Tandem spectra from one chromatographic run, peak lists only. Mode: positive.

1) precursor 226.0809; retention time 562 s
#Peak m/z, Relative intensity
97.9652, 240
127.9764, 210
128.1507, 260
131.0024, 410
139.9997, 210
145.0600, 230
149.0109, 390
156.0230, 290
167.0526, 230
171.0423, 230
175.0365, 1000
177.0525, 370
197.0404, 280
199.0771, 300
201.0570, 440
202.0423, 280
203.0657, 760
203.1314, 490
204.9724, 220
212.0444, 230
212.0718, 610
212.2705, 270
213.0524, 330
214.0551, 450
215.0292, 260
216.0707, 300
221.0797, 320
224.0903, 340

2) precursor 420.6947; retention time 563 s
#Peak m/z, Relative intensity
187.1485, 42
198.0709, 52
240.0862, 42
258.1269, 42
263.0694, 55
279.0805, 42
292.0711, 45
313.1483, 67
327.0455, 43
332.0613, 82
332.1230, 471
341.1219, 1000
341.2506, 45
343.1291, 56
343.3184, 55
350.1255, 443
350.1855, 65
352.3769, 61
353.1320, 65
353.2643, 73
359.1293, 98
374.9826, 45
375.1443, 61
388.1964, 43
406.1207, 59
409.6725, 45
414.7294, 46
419.1632, 131

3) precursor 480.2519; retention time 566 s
#Peak m/z, Relative intensity
168.0815, 54
179.0771, 32
180.0816, 41
181.0893, 109
182.0905, 97
183.1067, 35
184.1152, 38
194.0923, 58
196.1116, 360
197.1151, 62
207.0959, 52
213.0531, 53
239.1160, 34
241.0823, 28
250.1576, 47
251.0652, 90
252.1220, 45
252.1741, 1000
253.1775, 236
262.1594, 47
353.2967, 44
409.1731, 29
424.1927, 213
425.1891, 96
426.2148, 32
478.2376, 36
478.3282, 32
480.2505, 244

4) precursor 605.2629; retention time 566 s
#Peak m/z, Relative intensity
218.0959, 45
232.1188, 40
233.1139, 55
234.1264, 45
247.0789, 41
248.1409, 79
258.0743, 50
284.0517, 112
285.0160, 41
297.1059, 40
310.0713, 98
310.1052, 320
311.0724, 70
311.1114, 48
324.0873, 65
338.1014, 562
339.1053, 235
340.1203, 154
345.2410, 48
378.0895, 52
390.1255, 67
395.0331, 48
487.2061, 41
577.2432, 44
587.2542, 338
588.2626, 215
603.4039, 51
605.2651, 1000

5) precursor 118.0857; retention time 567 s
#Peak m/z, Relative intensity
116.9715, 61
117.0630, 87
117.9601, 254
117.9790, 64
118.0855, 1000

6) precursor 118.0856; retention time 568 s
#Peak m/z, Relative intensity
116.9737, 52
117.9608, 106
118.0859, 1000
118.1393, 69

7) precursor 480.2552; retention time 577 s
#Peak m/z, Relative intensity
130.0741, 37
168.0793, 67
180.0801, 76
181.0893, 102
182.0926, 97
196.1116, 179
197.1192, 78
198.1257, 38
209.1177, 42
213.0507, 74
222.1429, 40
229.0815, 45
251.0686, 216
252.0660, 54
252.1744, 1000
253.0889, 46
253.1478, 42
253.1767, 172
269.0830, 64
302.0827, 79
318.2176, 87
368.1265, 92
397.8084, 39
424.1883, 559
425.1941, 170
477.3368, 68
478.3311, 43
480.2548, 346

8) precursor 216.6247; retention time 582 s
#Peak m/z, Relative intensity
118.9444, 111
119.9583, 152
133.9299, 272
143.0258, 129
151.9401, 115
151.9805, 115
161.0366, 134
165.0008, 101
166.9953, 124
169.8691, 147
170.0427, 1000
175.1072, 115
179.0467, 120
189.9760, 65
191.0079, 203
192.9845, 51
193.0571, 447
194.9953, 106
195.0540, 157
197.0480, 101
205.1165, 452
205.9429, 124
210.9085, 134
211.0780, 69
212.0735, 92
214.1245, 535
215.0998, 78

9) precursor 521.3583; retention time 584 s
#Peak m/z, Relative intensity
182.1170, 22
196.1121, 63
205.1160, 105
214.1229, 46
321.2124, 21
354.2323, 1000
354.7341, 400
355.2344, 115
356.2244, 22
363.2386, 38
363.7390, 25
374.7427, 38
375.2477, 23
518.2346, 40
519.2355, 25
521.3568, 29

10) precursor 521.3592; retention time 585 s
#Peak m/z, Relative intensity
196.1111, 50
205.1157, 120
214.1221, 29
321.2127, 26
349.2079, 21
354.1790, 36
354.2311, 1000
354.7338, 443
355.2342, 119
355.7411, 28
363.2337, 26
374.7455, 75
391.2101, 24
518.2349, 28

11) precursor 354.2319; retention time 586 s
#Peak m/z, Relative intensity
95.0749, 21
97.0992, 12
110.9735, 38
121.1054, 10
123.0449, 15
146.9920, 12
165.0075, 13
182.1128, 16
187.1033, 25
191.1221, 18
196.1143, 49
197.1093, 14
201.1647, 11
205.1159, 64
207.0206, 15
214.1229, 18
221.0817, 10
317.2536, 22
320.1951, 17
332.6717, 11
335.2568, 22
337.2661, 12
342.2048, 11
346.6922, 12
347.2264, 13
349.0569, 14
352.2840, 19
354.2324, 1000

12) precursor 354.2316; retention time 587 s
#Peak m/z, Relative intensity
79.0526, 38
83.0680, 48
91.0518, 29
110.1036, 31
110.9733, 31
121.1010, 29
128.9859, 65
143.0024, 31
153.0909, 37
165.0693, 37
171.8754, 32
182.1140, 94
193.1709, 34
203.0563, 32
205.1164, 83
214.1205, 101
225.0990, 57
231.0664, 33
233.1535, 39
267.0632, 32
317.2353, 33
319.1795, 34
326.7066, 51
329.8850, 37
332.3231, 46
347.2074, 36
349.2166, 34
354.2309, 1000

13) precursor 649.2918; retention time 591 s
#Peak m/z, Relative intensity
181.0930, 72
250.1627, 106
254.0841, 70
254.1150, 76
264.1318, 57
265.1422, 54
266.1568, 128
272.0446, 54
280.0543, 59
282.0769, 55
284.0538, 70
310.0718, 106
310.1100, 117
311.1104, 72
324.0873, 146
325.0281, 57
325.0888, 161
338.1002, 517
339.1051, 112
340.1203, 375
403.1836, 60
420.1482, 72
421.1524, 57
466.1869, 94
603.1939, 62
603.2458, 127
644.5286, 70
649.2906, 1000

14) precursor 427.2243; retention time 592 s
#Peak m/z, Relative intensity
133.0833, 46
166.0957, 44
168.0804, 60
184.1132, 43
187.1483, 60
209.0984, 46
213.9404, 49
240.1104, 44
257.0744, 46
264.1804, 53
271.9195, 46
296.1346, 43
297.1048, 53
299.2650, 51
325.1469, 104
339.1118, 44
339.1570, 48
359.8672, 53
380.9540, 55
381.2050, 865
382.2116, 293
383.1956, 92
386.1105, 58
387.0843, 51
395.2086, 44
414.0794, 55
424.6620, 56
427.2235, 1000

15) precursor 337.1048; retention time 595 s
#Peak m/z, Relative intensity
107.0841, 69
131.0867, 82
136.9220, 57
162.1044, 98
163.0007, 127
182.0550, 49
192.9057, 94
214.0575, 110
217.0258, 73
229.1919, 131
252.9117, 78
273.8867, 57
292.8308, 86
302.9868, 102
304.1508, 102
310.0742, 98
310.8425, 49
315.1168, 200
320.9965, 53
323.0553, 82
323.3406, 106
331.2329, 127
331.9280, 61
335.1864, 86
337.1037, 1000

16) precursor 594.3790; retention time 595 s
#Peak m/z, Relative intensity
138.9059, 16
232.1546, 23
234.0934, 22
278.0893, 17
305.6766, 18
337.1953, 18
346.1886, 18
354.1918, 16
354.7195, 31
382.2058, 22
393.7553, 41
401.7685, 24
403.1835, 17
410.7475, 34
411.7526, 27
416.2440, 17
461.2301, 29
461.7731, 24
467.3016, 28
477.3385, 23
506.8391, 18
528.3444, 20
532.3528, 16
546.3603, 19
566.1778, 25
574.2668, 18
580.3856, 20
594.3773, 1000

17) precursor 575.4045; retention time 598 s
#Peak m/z, Relative intensity
86.0961, 1000
120.0796, 160
183.1473, 137
199.1819, 112
200.1859, 92
211.1444, 120
212.1511, 59
220.1105, 74
227.1781, 236
234.1257, 117
235.1376, 77
245.1299, 58
250.1577, 394
251.1606, 135
252.1752, 84
261.1644, 85
316.2076, 121
324.1247, 140
324.2292, 57
340.2580, 106
356.2342, 58
437.3185, 135
453.3326, 60
462.3271, 58
501.8651, 55
518.8606, 249
519.3672, 267
575.3965, 129

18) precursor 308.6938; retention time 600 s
#Peak m/z, Relative intensity
83.0509, 99
83.0818, 72
122.0393, 86
177.1266, 94
184.0522, 91
192.9169, 72
194.9287, 72
203.1476, 86
217.0725, 190
220.0648, 75
237.1015, 75
238.1460, 129
238.9141, 78
247.1544, 145
256.1662, 75
265.1671, 123
266.8849, 89
271.2057, 75
285.9242, 89
286.1787, 236
286.3573, 129
294.6835, 815
295.1822, 142
295.6846, 156
297.1822, 1000
297.6851, 255
298.1933, 153
306.1874, 158

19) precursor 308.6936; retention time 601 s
#Peak m/z, Relative intensity
81.0678, 119
83.0497, 280
121.0537, 165
123.1156, 222
151.1108, 123
159.1135, 123
170.0485, 180
171.1169, 184
199.0634, 510
210.9874, 149
214.1280, 119
215.1411, 134
229.0896, 149
238.9149, 226
247.1482, 161
256.1590, 184
265.1660, 146
266.7564, 119
270.8373, 130
274.1659, 126
278.0720, 138
283.1714, 268
286.1818, 291
294.6821, 1000
295.1816, 487
295.6855, 195
297.1860, 812
306.1927, 345

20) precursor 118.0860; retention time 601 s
#Peak m/z, Relative intensity
116.9732, 435
117.9561, 95
117.9737, 153
118.0459, 153
118.0848, 1000

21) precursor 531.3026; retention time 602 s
#Peak m/z, Relative intensity
181.0946, 155
184.1118, 74
196.1122, 181
205.0856, 67
234.1261, 226
235.1346, 137
245.1237, 90
250.1282, 113
250.1579, 1000
251.1624, 204
252.1748, 680
253.1779, 149
260.1436, 138
313.1449, 87
345.1357, 90
359.1553, 74
373.1685, 125
374.1758, 94
385.1686, 132
387.1893, 257
443.2466, 461
444.2541, 142
445.1953, 75
457.2573, 70
475.2338, 74
513.2853, 74
516.3124, 89
531.2985, 388

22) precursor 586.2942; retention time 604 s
#Peak m/z, Relative intensity
114.9253, 13
120.0912, 13
134.0650, 15
182.1084, 14
189.0527, 28
243.0958, 13
273.0623, 14
287.0741, 26
288.1317, 14
313.1424, 27
314.1405, 19
327.1537, 19
334.1165, 91
335.1245, 102
336.1222, 18
362.1377, 13
403.1982, 44
404.1957, 20
404.6501, 15
436.1606, 14
451.1682, 18
458.2086, 19
476.2104, 24
517.2210, 19
566.3064, 13
583.2643, 17
583.7856, 18
586.2934, 1000

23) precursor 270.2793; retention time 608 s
#Peak m/z, Relative intensity
109.1016, 132
128.9882, 98
193.0265, 98
198.1174, 83
210.1258, 172
217.0005, 54
219.1301, 387
228.1349, 671
231.1425, 118
232.0416, 137
237.0975, 323
237.1361, 162
246.2318, 118
251.2023, 54
255.1230, 54
257.2952, 88
258.1088, 103
264.2408, 132
268.0473, 88
268.7498, 83
270.2819, 1000

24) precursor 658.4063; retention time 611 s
#Peak m/z, Relative intensity
150.0686, 18
166.0864, 16
178.1299, 18
180.0820, 35
181.0874, 123
182.0910, 18
196.1115, 232
197.1170, 48
200.1257, 16
201.9191, 21
218.0918, 17
224.1081, 40
238.1575, 21
248.1458, 20
266.1531, 107
267.1580, 36
268.1554, 19
280.1485, 15
284.1685, 18
285.1667, 14
286.1782, 16
306.1457, 488
307.1486, 64
375.2497, 273
376.2550, 95
403.1879, 26
656.3889, 22
658.4095, 1000

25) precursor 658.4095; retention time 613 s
#Peak m/z, Relative intensity
160.0879, 50
180.0827, 73
181.0913, 86
184.1221, 52
196.1138, 183
212.1147, 60
224.1058, 92
230.0855, 90
235.1376, 64
238.1647, 56
265.0860, 127
266.1566, 204
284.1667, 99
306.1447, 557
307.1519, 52
324.1314, 58
351.1546, 78
352.1305, 52
357.2266, 52
375.2531, 376
376.2577, 78
386.8205, 71
419.2145, 370
420.2194, 127
425.3970, 60
470.9435, 58
621.3270, 56
658.4062, 1000

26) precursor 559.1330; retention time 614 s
#Peak m/z, Relative intensity
75.0445, 37
169.0995, 37
226.9961, 48
227.0449, 103
266.1518, 39
280.9012, 55
283.0472, 37
286.0804, 43
287.0703, 54
299.0689, 43
355.8410, 45
373.1079, 72
376.0818, 52
382.3004, 37
390.2686, 45
399.2241, 51
435.7472, 37
446.7068, 40
475.2949, 40
502.8595, 51
526.0009, 51
537.4446, 43
540.1821, 73
556.2615, 58
556.9504, 37
557.4145, 81
557.6159, 45
559.1311, 1000

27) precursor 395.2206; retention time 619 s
#Peak m/z, Relative intensity
194.9423, 36
210.9656, 35
223.1158, 34
225.0861, 67
225.1111, 33
243.1177, 36
244.0272, 31
267.0989, 54
271.1156, 38
273.1386, 37
279.1013, 49
280.1113, 36
285.1129, 36
308.1426, 42
325.2001, 42
336.2136, 37
337.1828, 32
337.2086, 33
338.1813, 35
339.1568, 106
339.2209, 40
352.1954, 45
353.1769, 65
365.1750, 87
366.1730, 36
367.2312, 80
393.2094, 51
395.2195, 1000

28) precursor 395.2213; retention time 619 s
#Peak m/z, Relative intensity
115.9649, 49
166.0729, 72
209.0640, 81
219.1159, 47
235.1543, 72
236.0952, 74
267.0659, 44
273.1403, 58
281.1194, 47
293.0779, 62
304.9079, 44
309.1125, 46
327.1577, 77
331.0575, 51
334.8943, 49
337.1802, 54
352.2032, 74
354.2031, 49
363.0539, 51
363.2764, 44
365.1674, 77
366.2013, 62
367.2323, 111
369.2198, 54
379.3235, 46
393.1877, 60
393.2488, 47
395.2211, 1000

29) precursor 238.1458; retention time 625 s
#Peak m/z, Relative intensity
81.0676, 109
83.0836, 84
98.9757, 99
99.1168, 95
111.0413, 128
112.0273, 120
114.1251, 120
130.9998, 525
139.9876, 117
144.0468, 66
149.0150, 299
149.0508, 80
167.0230, 299
173.9810, 69
190.0387, 80
193.1316, 99
194.2366, 106
196.9604, 77
208.8435, 84
213.9662, 73
217.1453, 705
217.2681, 51
217.7653, 55
226.1500, 1000

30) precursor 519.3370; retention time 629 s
#Peak m/z, Relative intensity
83.0840, 27
168.0815, 68
181.0872, 85
182.0906, 37
194.0970, 35
195.1075, 33
196.1118, 147
209.0320, 34
251.1689, 31
252.0663, 28
252.1751, 1000
253.1772, 191
257.0909, 30
268.1626, 41
285.1161, 31
322.2552, 29
344.7911, 25
349.1236, 26
452.7801, 34
462.2402, 25
470.8274, 28
493.8101, 27
500.5177, 29
502.3390, 28
516.2293, 38
516.2950, 46
516.3486, 33
519.3311, 108

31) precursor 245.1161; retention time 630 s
#Peak m/z, Relative intensity
106.9708, 130
124.0878, 135
131.0431, 140
156.8761, 80
157.8886, 100
161.0618, 100
162.0629, 110
174.0655, 120
188.0710, 155
189.0331, 55
189.0544, 375
189.1371, 105
201.0414, 90
202.0533, 250
203.1456, 280
203.8815, 160
212.8859, 205
214.8570, 160
220.9063, 75
220.9297, 135
221.1492, 210
229.0757, 90
232.9102, 120
233.9059, 90
238.9386, 85
239.9234, 150
245.1196, 1000

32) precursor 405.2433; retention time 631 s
#Peak m/z, Relative intensity
133.0629, 20
159.9161, 25
163.0665, 15
166.0384, 16
173.0589, 17
183.0254, 17
185.0583, 25
185.0936, 16
197.0573, 25
200.0729, 16
211.0754, 93
213.0495, 25
227.0712, 121
243.1019, 371
244.1061, 68
264.1941, 18
271.8228, 18
281.0925, 16
295.8757, 22
335.1416, 19
351.7320, 17
352.8403, 16
357.1804, 17
362.1392, 16
363.1938, 16
375.2249, 22
383.2403, 20
405.2431, 1000

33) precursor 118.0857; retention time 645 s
#Peak m/z, Relative intensity
101.0600, 54
118.0866, 1000

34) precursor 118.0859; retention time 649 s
#Peak m/z, Relative intensity
75.9459, 58
76.9311, 63
104.9393, 36
118.0841, 1000

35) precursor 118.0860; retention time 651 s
#Peak m/z, Relative intensity
76.9318, 90
118.0852, 1000

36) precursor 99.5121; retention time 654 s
#Peak m/z, Relative intensity
84.9457, 75
87.9247, 114
88.0029, 271
93.9596, 122
97.0092, 1000
98.0068, 196

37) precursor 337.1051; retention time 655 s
#Peak m/z, Relative intensity
116.9823, 74
146.9987, 64
188.0820, 67
203.0290, 67
234.0300, 61
242.9726, 81
243.0613, 51
273.8535, 77
275.1292, 67
275.1661, 101
290.8812, 67
308.8810, 54
309.8694, 37
311.8739, 57
325.0853, 61
326.9176, 61
337.1031, 1000

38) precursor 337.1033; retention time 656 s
#Peak m/z, Relative intensity
81.0695, 127
99.0558, 71
133.0995, 67
177.0432, 104
180.0810, 97
181.1181, 82
195.0671, 78
216.1063, 119
272.8434, 116
280.1318, 67
288.8485, 149
291.0676, 90
301.8708, 63
313.8791, 119
315.0878, 90
319.1024, 93
327.9114, 75
328.6719, 93
331.1337, 101
332.8240, 63
335.1401, 82
337.1039, 1000

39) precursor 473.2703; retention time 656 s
#Peak m/z, Relative intensity
129.0683, 24
159.1171, 21
161.1334, 35
203.0331, 141
203.0690, 30
215.0390, 20
217.0511, 56
229.0888, 26
243.1021, 33
245.0796, 30
257.0800, 127
258.0827, 53
259.0980, 154
271.1001, 83
295.0988, 24
313.0696, 29
313.1429, 1000
314.1474, 203
315.1473, 42
378.8623, 20
417.2025, 158
418.1681, 21
418.2016, 21
419.2037, 24
471.3171, 27
473.2672, 935

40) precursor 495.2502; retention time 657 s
#Peak m/z, Relative intensity
83.0837, 50
109.1008, 23
203.1387, 25
218.9603, 26
229.0895, 30
234.9521, 31
252.1105, 37
266.0930, 33
269.2113, 27
273.1800, 40
290.0729, 22
305.0148, 26
333.9735, 31
335.1238, 671
336.1266, 154
337.1288, 47
384.8390, 36
398.8294, 50
408.0217, 36
423.2740, 23
425.3131, 30
429.2637, 88
432.2377, 31
447.2433, 27
447.2984, 25
459.8138, 33
466.7097, 26
495.2512, 1000

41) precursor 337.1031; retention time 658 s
#Peak m/z, Relative intensity
144.1381, 62
175.0481, 82
185.0520, 105
200.9477, 95
202.8908, 62
220.9421, 36
235.1010, 62
238.1535, 82
271.8735, 69
284.1663, 115
289.1454, 99
297.8260, 86
310.9164, 112
313.1476, 62
329.8699, 72
335.2878, 46
337.1073, 1000

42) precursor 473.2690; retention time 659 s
#Peak m/z, Relative intensity
89.0598, 37
159.1136, 36
160.1278, 36
168.9477, 47
203.0331, 97
229.0459, 37
237.2796, 42
243.0647, 66
257.0784, 129
258.0767, 43
259.0942, 166
260.1035, 65
271.0958, 155
306.0745, 66
313.1446, 1000
314.1470, 150
315.1577, 59
315.9281, 38
326.0679, 66
341.1164, 52
381.2668, 37
407.1973, 42
417.2009, 137
418.2090, 78
448.8522, 54
450.7113, 46
453.3474, 36
473.2667, 834

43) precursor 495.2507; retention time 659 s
#Peak m/z, Relative intensity
133.9772, 152
219.0181, 219
226.9778, 207
229.0892, 195
238.0556, 152
241.0327, 293
246.1227, 134
258.0794, 152
266.0815, 152
267.0998, 226
279.0086, 159
320.9231, 134
332.8153, 134
335.1250, 951
336.1339, 195
337.1341, 140
366.9580, 165
388.8552, 134
421.4217, 134
429.7260, 140
431.9882, 201
447.8438, 165
450.7139, 189
457.6992, 177
477.3428, 201
488.3113, 152
493.3107, 152
495.2510, 1000

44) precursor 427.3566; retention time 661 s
#Peak m/z, Relative intensity
90.9789, 109
109.1013, 141
123.1126, 81
123.9552, 69
139.8865, 78
159.1248, 103
167.0708, 75
171.0796, 97
175.1089, 88
190.9068, 94
191.1821, 66
211.1155, 84
213.1119, 72
216.1746, 84
275.0328, 91
279.0395, 69
281.2295, 75
307.2085, 72
320.8405, 141
326.1590, 75
329.2446, 88
343.0338, 69
358.8570, 66
362.8493, 69
373.1860, 69
409.2396, 72
425.3677, 78
427.3619, 1000

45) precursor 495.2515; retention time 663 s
#Peak m/z, Relative intensity
107.0863, 33
121.9321, 48
163.0338, 29
180.0133, 43
229.1861, 26
232.0041, 38
257.8200, 42
266.0835, 27
267.0844, 29
309.1162, 36
325.0905, 25
327.6819, 33
335.1258, 640
336.1291, 219
338.1107, 42
353.0799, 29
353.1232, 30
353.2166, 35
408.2635, 30
429.3327, 29
451.3493, 25
453.9933, 26
459.3103, 34
469.7962, 26
481.3732, 31
493.3646, 30
493.4017, 43
495.2488, 1000

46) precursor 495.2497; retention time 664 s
#Peak m/z, Relative intensity
90.9760, 34
114.0657, 33
142.8896, 26
157.8981, 29
166.0617, 34
218.0540, 25
242.9153, 26
257.0117, 28
267.0568, 39
314.9913, 26
316.1726, 24
319.1878, 36
325.0583, 26
335.1221, 700
336.1309, 202
337.1347, 30
339.1174, 24
356.2517, 41
359.7766, 31
391.0980, 28
394.2163, 25
417.8104, 34
432.0051, 26
457.0875, 46
469.7511, 28
487.3868, 26
493.2921, 31
495.2504, 1000

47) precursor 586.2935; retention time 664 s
#Peak m/z, Relative intensity
117.9620, 43
173.0976, 43
177.1374, 45
197.0144, 45
229.0836, 36
255.0400, 36
257.0786, 51
257.1499, 34
257.1977, 47
273.0723, 38
294.1170, 60
335.1367, 56
339.1089, 34
401.8079, 38
403.1841, 221
404.2026, 41
419.2065, 54
429.7540, 54
478.7704, 39
503.1135, 47
524.1664, 34
531.3749, 39
535.2860, 36
539.6115, 34
583.3524, 69
583.5313, 34
584.4070, 69
586.2955, 1000

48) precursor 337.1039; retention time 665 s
#Peak m/z, Relative intensity
207.0006, 113
229.0418, 68
229.0766, 82
266.0427, 51
272.8466, 82
287.1287, 96
296.1553, 99
297.1607, 103
298.3070, 75
311.8745, 62
324.7452, 82
326.8753, 38
334.8830, 96
337.1020, 1000

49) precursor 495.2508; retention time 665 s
#Peak m/z, Relative intensity
90.9774, 111
95.0848, 145
158.9648, 226
252.0664, 115
253.1832, 119
265.0938, 149
269.0892, 102
320.8869, 94
324.1287, 106
327.1330, 102
335.1259, 438
347.9956, 102
370.1406, 94
387.1281, 94
394.3391, 85
407.9628, 85
420.3894, 119
431.9659, 85
432.9919, 111
433.7353, 111
446.8266, 106
449.2735, 115
450.2557, 119
453.7615, 94
463.9616, 115
492.9680, 102
493.2256, 128
495.2491, 1000

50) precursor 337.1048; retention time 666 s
#Peak m/z, Relative intensity
175.1174, 429
187.1446, 375
221.1863, 518
226.9908, 411
248.8285, 411
296.3275, 304
298.3208, 1000
310.0712, 518
319.2054, 393
335.2261, 268

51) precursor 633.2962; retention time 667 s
#Peak m/z, Relative intensity
195.1346, 34
196.1132, 75
234.1296, 97
242.0449, 30
248.1453, 34
249.1478, 40
250.1595, 245
251.1550, 46
255.0570, 37
284.0608, 87
310.0750, 59
310.1044, 313
311.1069, 35
323.0737, 57
324.1337, 63
325.1035, 42
338.1032, 490
339.1072, 192
340.1136, 67
376.1205, 42
390.1407, 49
405.3290, 49
503.2022, 42
547.2235, 76
587.2607, 632
588.2571, 391
589.2570, 32
633.2951, 1000

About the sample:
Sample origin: Citrus sinensis
Acquired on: maXis 4G
Preparation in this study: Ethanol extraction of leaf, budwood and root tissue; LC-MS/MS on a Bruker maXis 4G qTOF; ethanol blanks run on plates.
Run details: disease rating: 5; health: Sick; strain: Valencia scion; genotype: rootstock Swingle; setting: orchard grove; material: Roots; extract: ethanol
Study: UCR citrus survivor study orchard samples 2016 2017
